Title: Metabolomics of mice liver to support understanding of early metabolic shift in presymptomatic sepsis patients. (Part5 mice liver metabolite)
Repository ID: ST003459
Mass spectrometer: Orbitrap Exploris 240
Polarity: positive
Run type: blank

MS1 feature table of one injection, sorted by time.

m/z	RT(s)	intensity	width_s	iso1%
115.087	277	2.5e4	37	-
305.179	277	2.2e4	80	-
88.076	278	2.9e5	73	-
112.051	278	1.2e5	12	-
96.044	279	1.5e5	42	-
136.062	279	1.1e5	28	-
266.139	279	4.6e4	15	-
208.154	279	4.2e4	3	-
196.181	280	2.7e5	2	-
114.091	280	2.7e5	4	-
86.060	280	1.1e5	10	-
109.076	280	3.3e4	30	-
210.112	280	1.6e5	9	13
166.086	280	3.6e4	25	-
237.221	280	2.9e4	244	-
150.055	280	2.5e4	22	-
104.071	281	5.1e4	341	-
129.052	281	2.7e4	16	-
152.057	282	3.5e4	24	-
124.097	282	3.2e4	16	-
253.126	282	2.6e4	11	-
386.780	282	2.4e4	58	-
355.288	282	2.3e4	243	-
263.110	282	2.2e4	13	-
123.055	283	1.5e5	85	-
282.170	283	2.9e4	15	-
256.263	283	2.5e4	48	-
252.123	284	2.0e5	9	-
250.144	284	1.7e5	8	16
163.061	284	3.1e4	12	-
132.066	284	2.7e4	59	-
123.117	284	2.3e4	43	-
172.170	285	7.5e4	8	-
135.044	285	6.3e4	7	-
195.115	285	3.2e4	6	-
429.824	285	2.9e4	51	-
170.081	286	3.5e4	24	-
129.102	286	2.3e4	45	-
121.040	287	5.3e4	16	-
143.082	287	3.2e4	38	-
123.092	287	9.6e4	28	-
264.123	287	3.2e4	7	-
89.071	288	8.2e4	180	-
236.128	289	3.4e5	12	13
156.138	290	1.9e5	3	-
192.087	290	4.5e4	10	-
212.113	291	2.4e4	27	-
217.068	292	9.6e4	19	-
163.123	292	2.6e4	16	-
177.076	293	8.0e4	19	-
212.207	293	5.6e4	4	-
160.108	293	3.4e4	11	-
115.039	293	2.2e4	10	-
218.139	294	2.9e4	5	-
172.133	294	2.4e4	15	-
103.979	295	4.8e4	113	-
262.144	295	2.1e4	7	-
145.050	295	4.4e4	3	-
167.118	295	2.9e4	4	-
157.047	295	2.4e4	17	-
297.279	295	2.1e4	77	-
238.144	296	3.1e5	15	-
181.107	297	4.4e4	12	-
168.102	297	4.1e4	13	-
124.076	297	2.4e4	19	-
280.154	297	2.3e4	17	-
194.129	297	2.2e4	10	-
74.060	298	2.4e5	77	-
178.123	298	1.2e5	10	14
187.058	298	6.4e4	4	-
165.076	298	6.4e4	3	-
103.039	298	3.3e4	4	-
147.065	298	2.7e4	4	-
166.072	298	2.3e4	18	-
326.269	302	2.5e4	243	-
282.170	303	6.3e4	7	-
137.046	303	4.5e4	3	-
199.128	303	5.9e4	3	-
187.096	304	2.3e4	20	-
261.073	305	3.4e4	22	-
129.055	305	2.5e4	17	-
179.000	306	2.7e4	5	-
160.990	307	4.0e4	7	-
200.184	307	2.7e4	50	-
149.074	308	2.3e4	7	-
133.086	309	1.5e5	4	-
173.078	309	1.5e5	4	-
168.123	309	1.2e5	9	-
187.144	309	7.8e4	4	-
297.061	309	2.2e4	4	-
300.290	310	3.1e4	245	-
182.058	310	2.6e4	6	-
217.106	310	2.5e4	6	-
149.961	310	9.7e4	143	-
129.054	310	2.8e4	7	-
187.155	311	5.3e4	6	-
243.183	312	3.6e5	3	29
236.128	312	2.8e5	9	16
99.044	312	2.7e5	4	-
485.359	312	1.3e5	3	-
173.029	312	3.4e4	105	-
417.840	312	2.7e4	73	-
460.780	312	2.7e4	71	-
244.191	313	3.3e5	3	-
125.071	313	2.3e4	52	-
378.813	315	3.0e4	56	-
165.031	316	2.8e5	8	-
264.159	316	5.4e4	4	-
282.114	317	4.9e4	4	-
127.015	317	3.2e4	8	-
245.100	318	4.2e5	23	11
131.070	318	1.1e5	33	-
240.144	318	1.1e5	7	-
152.057	318	1.1e5	6	-
129.055	318	2.9e4	7	-
142.086	318	2.8e4	38	-
254.160	318	2.6e4	26	-
135.065	318	2.4e4	4	-
149.081	318	8.7e4	45	-
517.778	319	4.3e4	69	-
236.072	319	3.9e4	44	-
184.060	319	3.3e4	16	-
302.196	320	1.2e5	2	-
122.096	320	9.5e4	9	-
431.778	320	3.1e4	79	-
281.912	320	5.1e4	53	-
149.972	321	3.7e4	138	-
122.974	321	3.6e4	61	-
115.039	321	2.2e4	8	-
104.107	322	2.4e4	6	-
250.144	323	2.8e5	6	15
186.076	323	3.4e4	12	-
481.817	323	2.8e4	68	-
495.741	323	2.5e4	70	-
276.108	323	1.5e5	10	-
185.092	323	2.5e4	9	-
132.138	324	5.0e4	11	-
167.972	324	3.0e4	89	-
247.115	325	4.0e4	7	-
499.828	325	2.9e4	60	-
170.129	325	2.6e4	8	-
201.123	325	2.5e4	72	-
268.104	325	3.7e5	7	10
314.850	325	6.8e4	64	-
115.037	326	5.1e4	22	-
90.977	326	2.3e4	16	-
184.133	326	2.2e4	5	-
239.175	327	4.0e4	6	-
143.070	327	3.1e4	7	-
172.097	327	2.2e4	7	-
144.138	328	1.1e5	3	-
85.065	328	2.8e4	29	-
296.899	328	2.2e4	46	-
138.128	328	8.5e4	6	-
191.091	328	7.8e4	3	-
282.170	328	4.4e4	8	-
252.109	329	4.1e5	6	9
239.149	329	2.5e5	3	-
256.175	329	1.8e5	3	-
98.060	330	4.0e4	135	-
519.916	330	7.3e4	4	-
170.160	330	6.5e4	3	-
131.950	330	4.3e4	13	-
264.032	330	4.2e4	4	-
100.932	330	3.5e4	24	-
151.985	330	2.5e4	54	-
189.978	330	2.3e4	11	-
746.435	331	4.6e5	3	-
126.118	331	4.2e5	3	-
347.266	331	3.3e5	3	-
175.134	331	2.8e5	3	-
138.093	331	2.7e5	2	-
596.295	331	2.4e5	3	-
601.273	331	1.8e5	3	-
109.092	331	1.8e5	3	-
595.288	331	1.7e5	3	-
446.183	331	1.7e5	3	-
291.064	331	1.3e5	3	-
159.013	331	1.2e5	109	-
129.128	331	1.2e5	3	-
628.233	331	1.1e5	3	-
423.167	331	1.1e5	3	-
113.087	331	1.0e5	3	-
258.089	331	9.8e4	3	-
136.081	331	9.5e4	3	-
108.086	331	8.9e4	3	-
156.126	331	8.3e4	3	-
437.161	331	8.3e4	3	-
272.066	331	8.1e4	3	-
273.054	331	7.7e4	3	-
315.065	331	7.6e4	3	-
155.097	331	7.2e4	3	-
674.239	331	6.9e4	3	-
305.080	331	6.5e4	3	-
212.092	331	5.4e4	3	-
218.101	331	5.2e4	4	-
98.099	331	4.5e4	4	-
391.013	331	4.1e4	3	-
257.211	331	3.6e4	28	-
182.009	331	3.4e4	17	-
149.985	331	3.1e4	95	-
74.953	331	2.9e4	10	-
136.076	331	2.6e4	145	-
119.959	332	1.4e5	107	-
195.112	332	1.3e5	3	-
172.124	332	1.1e5	3	-
391.997	332	9.8e4	4	-
296.043	332	8.2e4	4	-
569.097	332	6.1e4	3	-
406.012	332	5.5e4	4	-
405.004	332	4.1e4	4	-
169.134	332	3.4e4	6	-
170.081	332	2.8e4	21	-
441.973	332	6.3e4	5	-
104.107	332	2.7e4	5	-
503.944	332	2.4e4	4	-
169.097	332	2.3e4	29	-
209.102	333	4.1e5	4	-
163.096	333	9.8e4	4	-
265.079	333	9.5e4	5	-
191.091	333	8.5e4	4	-
267.232	333	2.4e4	104	-
231.084	334	9.7e4	4	-
127.050	334	5.2e4	6	-
135.102	334	3.1e4	15	-
677.335	334	2.3e4	40	-
208.133	334	3.0e5	5	13
184.170	334	6.0e4	3	-
103.039	334	2.4e4	12	-
247.115	335	7.3e4	4	-
226.134	335	3.1e4	49	-
112.076	335	2.5e4	12	-
384.772	336	2.6e5	3	48
300.217	337	2.0e5	3	-
221.170	337	1.4e5	3	-
241.155	337	5.7e4	6	-
222.149	337	2.4e5	4	13
295.891	337	3.6e4	49	-
223.144	337	2.4e4	4	-
264.159	338	1.2e5	4	-
431.819	338	5.0e4	28	-
400.800	338	2.4e4	24	-
128.143	339	4.6e4	7	-
330.170	339	2.7e4	3	-
159.065	340	9.5e4	3	-
176.092	340	7.5e4	3	-
180.102	340	5.0e4	6	-
141.055	340	4.2e4	3	-
81.954	340	2.4e4	31	-
127.075	340	8.9e4	4	-
136.112	340	7.1e4	14	-
296.899	340	2.9e4	35	-
217.105	341	3.0e5	4	-
177.112	341	3.0e5	4	-
212.149	341	7.4e4	3	-
145.086	341	3.5e4	6	-
233.079	341	3.0e4	3	-
241.215	342	1.5e5	4	-
263.197	342	3.9e4	5	-
109.065	342	2.2e4	9	-
318.191	343	8.6e4	3	-
179.091	344	6.3e4	5	-
73.028	344	5.3e4	15	-
149.081	344	4.3e4	80	-
256.850	345	3.5e5	3	-
300.202	345	3.3e5	4	-
283.175	345	1.8e5	4	-
264.188	345	8.2e4	3	-
318.792	346	4.1e4	72	-
90.948	346	2.4e4	26	-
96.982	346	2.4e4	30	-
664.786	347	9.5e4	4	83
484.828	347	6.1e4	37	-
220.133	347	4.9e4	12	-
467.801	347	4.4e4	29	-
481.817	347	3.6e4	43	-
265.889	347	3.6e4	79	-
470.812	347	3.4e4	35	-
485.811	347	5.9e4	38	-
79.956	347	5.3e4	58	-
464.723	347	4.7e4	82	-
517.778	347	4.5e4	48	-
499.828	347	3.0e4	47	-
286.186	348	4.7e4	6	-
173.165	348	3.8e4	4	-
291.142	348	3.2e4	4	-
336.803	348	2.7e4	39	-
200.128	348	2.3e4	23	-
422.804	349	3.3e4	73	-
262.877	349	2.8e4	38	-
263.889	350	1.5e5	71	-
234.178	350	1.2e5	4	-
467.348	350	8.3e4	3	-
202.107	350	6.0e4	4	-
181.987	350	4.8e4	130	-
91.039	350	3.6e4	3	-
185.081	350	3.3e4	6	-
220.118	350	2.5e4	11	-
190.964	350	2.3e4	3	-
221.170	350	4.4e5	3	-
206.139	350	1.8e5	6	11
228.121	350	2.7e4	3	-
165.112	351	7.0e4	6	-
181.072	351	4.2e4	4	-
284.134	351	3.8e4	3	-
139.965	351	2.6e4	28	-
285.217	352	2.5e4	6	-
115.039	352	7.5e4	3	-
94.065	352	2.1e4	24	-
300.217	353	4.3e5	3	-
252.109	353	1.5e5	4	-
363.790	353	4.3e4	61	-
312.180	354	4.7e4	3	-
118.943	354	3.2e4	58	-
364.834	354	2.3e4	25	-
269.159	355	3.7e5	4	-
157.083	355	1.0e5	6	-
291.141	355	3.8e4	3	-
139.050	355	2.7e4	57	-
209.128	355	2.5e4	4	-
495.741	355	2.5e4	44	-
270.155	355	1.8e5	3	-
300.199	355	9.1e4	4	-
155.070	355	7.5e4	4	-
292.201	355	6.7e4	3	-
235.118	355	6.2e4	4	-
375.767	355	5.0e4	3	-
207.123	355	4.6e4	3	-
103.039	355	3.3e4	21	-
114.063	355	3.0e4	29	-
281.247	355	2.3e4	33	-
159.102	356	3.3e5	4	-
85.065	356	3.2e5	3	-
258.170	356	2.2e5	3	-
152.071	356	7.8e4	5	-
71.049	356	6.9e4	6	-
293.191	356	6.4e4	3	-
264.188	357	1.4e5	3	-
194.139	357	4.5e4	3	-
142.086	357	5.3e4	11	-
281.912	357	5.2e4	90	-
95.060	357	3.6e4	8	-
93.070	357	2.6e4	12	-
227.089	357	2.3e4	4	-
344.228	358	3.1e5	4	-
526.361	358	1.9e5	4	64
263.684	358	2.6e4	6	-
165.112	359	1.7e5	3	-
183.149	359	1.7e5	3	-
199.108	359	5.5e4	4	-
103.075	359	8.2e4	4	-
266.873	359	2.1e4	31	-
177.112	360	1.8e5	3	-
261.131	360	1.7e5	3	-
362.759	360	9.9e4	3	-
253.163	360	3.6e4	6	-
129.091	360	3.5e4	9	-
197.128	360	3.0e4	13	-
240.145	360	2.7e4	5	-
122.096	360	2.7e4	37	-
94.065	360	2.2e4	9	-
346.009	360	2.1e4	29	-
375.767	361	9.1e4	3	-
186.112	361	7.9e4	4	-
195.113	361	4.5e4	6	-
188.164	361	3.4e4	3	-
266.175	361	2.9e4	5	-
205.047	361	2.2e4	17	-
351.243	362	2.3e5	4	68
85.028	362	2.5e4	37	-
175.131	362	2.2e4	6	-
157.086	362	1.2e5	3	-
114.066	362	7.4e4	97	-
269.197	362	5.4e4	4	-
174.112	362	4.2e4	3	-
164.093	362	3.2e4	4	-
223.094	362	3.1e4	6	-
313.186	363	3.5e5	5	15
330.212	363	1.5e5	5	-
208.133	363	1.3e5	7	-
292.201	364	1.4e5	3	-
347.145	364	1.2e5	3	-
256.263	364	2.4e4	35	-
192.123	364	2.2e4	8	-
163.123	364	2.2e4	6	-
168.138	364	5.9e4	11	-
171.114	364	4.2e4	3	-
167.972	364	2.4e4	6	-
157.083	365	2.3e5	7	-
434.780	365	4.0e4	5	-
188.129	365	2.6e4	35	-
328.160	366	1.2e5	3	-
135.102	366	2.9e5	8	-
152.128	366	6.5e4	8	-
240.144	366	5.9e4	3	-
372.257	366	3.0e4	58	-
336.931	366	2.3e4	9	-
185.128	366	2.2e4	8	-
232.169	366	2.2e4	5	-
222.149	367	3.8e5	3	-
